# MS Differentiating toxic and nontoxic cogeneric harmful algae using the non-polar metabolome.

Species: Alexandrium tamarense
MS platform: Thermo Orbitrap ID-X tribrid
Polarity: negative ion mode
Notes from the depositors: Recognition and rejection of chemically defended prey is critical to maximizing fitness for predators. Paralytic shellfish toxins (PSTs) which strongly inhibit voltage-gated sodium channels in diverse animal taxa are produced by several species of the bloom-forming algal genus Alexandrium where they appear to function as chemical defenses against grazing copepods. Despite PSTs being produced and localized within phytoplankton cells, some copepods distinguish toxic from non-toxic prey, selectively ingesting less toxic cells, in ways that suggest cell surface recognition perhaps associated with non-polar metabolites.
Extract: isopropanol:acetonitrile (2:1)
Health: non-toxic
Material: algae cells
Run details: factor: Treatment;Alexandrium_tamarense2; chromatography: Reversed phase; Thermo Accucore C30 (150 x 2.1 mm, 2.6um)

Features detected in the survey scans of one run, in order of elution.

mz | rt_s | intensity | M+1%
1085.945 | 288 | 1.9e5 | 77
923.525 | 288 | 1.7e5 | 60
841.656 | 288 | 1.6e5 | 70
170.833 | 288 | 1.5e5 | -
856.579 | 288 | 1.4e5 | 61
490.441 | 288 | 9.8e4 | -
1124.661 | 288 | 3.7e5 | 61
769.547 | 288 | 3.6e5 | 47
745.468 | 288 | 3.4e5 | 45
633.473 | 288 | 2.3e5 | 55
917.544 | 288 | 2.1e5 | 72
672.488 | 288 | 1.7e5 | 42
1325.974 | 288 | 1.4e5 | 125
765.636 | 288 | 1.3e5 | 47
1010.695 | 288 | 1.2e5 | -
754.464 | 288 | 1.1e5 | 44
830.592 | 289 | 2.0e5 | 55
889.545 | 289 | 1.2e5 | -
567.510 | 289 | 1.2e5 | 35
663.630 | 289 | 1.1e5 | 55
893.544 | 289 | 9.6e4 | -
636.521 | 290 | 4.2e5 | 41
820.317 | 290 | 2.6e5 | 54
979.667 | 290 | 2.6e5 | 62
842.555 | 290 | 2.5e5 | 50
797.521 | 290 | 1.3e5 | -
779.547 | 290 | 1.2e5 | 56
737.569 | 290 | 1.1e5 | 51
659.489 | 290 | 2.4e5 | 49
1275.957 | 290 | 1.6e5 | 70
1001.971 | 290 | 1.2e5 | -
1111.960 | 290 | 1.0e5 | 88
859.639 | 290 | 9.7e4 | -
702.500 | 291 | 6.1e5 | -
621.582 | 291 | 4.2e5 | 40
637.461 | 291 | 3.4e5 | 41
513.457 | 291 | 2.4e5 | -
661.614 | 291 | 1.6e5 | -
276.992 | 291 | 1.2e5 | -
273.017 | 291 | 1.1e5 | -
591.572 | 291 | 6.2e5 | 36
771.484 | 291 | 3.0e5 | 46
689.500 | 291 | 2.9e5 | 48
581.457 | 291 | 1.8e5 | -
591.471 | 291 | 1.3e5 | -
649.460 | 291 | 1.1e5 | -
1302.978 | 291 | 1.1e5 | -
729.531 | 292 | 2.8e5 | 61
773.467 | 292 | 1.1e5 | 49
971.569 | 292 | 1.1e5 | 48
903.582 | 292 | 4.9e5 | 51
677.515 | 292 | 2.3e5 | 51
845.688 | 292 | 2.3e5 | 47
351.008 | 292 | 1.2e5 | -
949.572 | 292 | 1.2e5 | 57
785.536 | 292 | 9.6e4 | 71
226.995 | 293 | 1.3e5 | -
825.566 | 293 | 2.6e5 | 45
829.543 | 293 | 1.3e5 | 68
385.010 | 293 | 1.1e5 | -
844.595 | 294 | 1.6e5 | -
368.999 | 294 | 9.6e4 | -
212.911 | 295 | 1.9e5 | -
689.584 | 295 | 1.4e5 | -
200.859 | 295 | 1.4e5 | -
156.981 | 296 | 2.0e5 | -
1013.550 | 296 | 2.0e5 | 89
159.975 | 296 | 5.5e5 | -
606.510 | 296 | 1.7e5 | 54
856.571 | 296 | 1.4e5 | -
397.889 | 296 | 1.4e5 | -
775.507 | 296 | 1.3e5 | -
614.492 | 296 | 1.2e5 | -
812.626 | 296 | 1.1e5 | -
465.018 | 296 | 1.1e5 | -
624.521 | 297 | 4.0e5 | 53
991.631 | 297 | 3.3e5 | 58
721.468 | 297 | 1.9e5 | 50
739.516 | 297 | 1.8e5 | 56
622.505 | 297 | 1.2e5 | -
754.562 | 297 | 1.0e5 | -
715.496 | 297 | 9.6e4 | -
652.484 | 297 | 4.6e5 | 33
627.465 | 297 | 2.8e5 | 31
995.665 | 297 | 1.9e5 | 61
609.473 | 297 | 1.2e5 | -
960.679 | 297 | 1.2e5 | 71
829.522 | 297 | 1.1e5 | 66
666.531 | 298 | 1.3e5 | -
1201.943 | 298 | 1.1e5 | 86
870.548 | 298 | 1.8e5 | 63
170.833 | 298 | 1.3e5 | -
699.476 | 299 | 3.6e5 | 65
673.460 | 299 | 1.3e5 | 67
692.547 | 299 | 1.1e5 | 35
513.457 | 299 | 1.1e5 | 43
923.525 | 299 | 2.0e5 | 54
709.505 | 299 | 2.0e5 | 47
843.672 | 299 | 1.8e5 | 51
683.489 | 299 | 1.3e5 | -
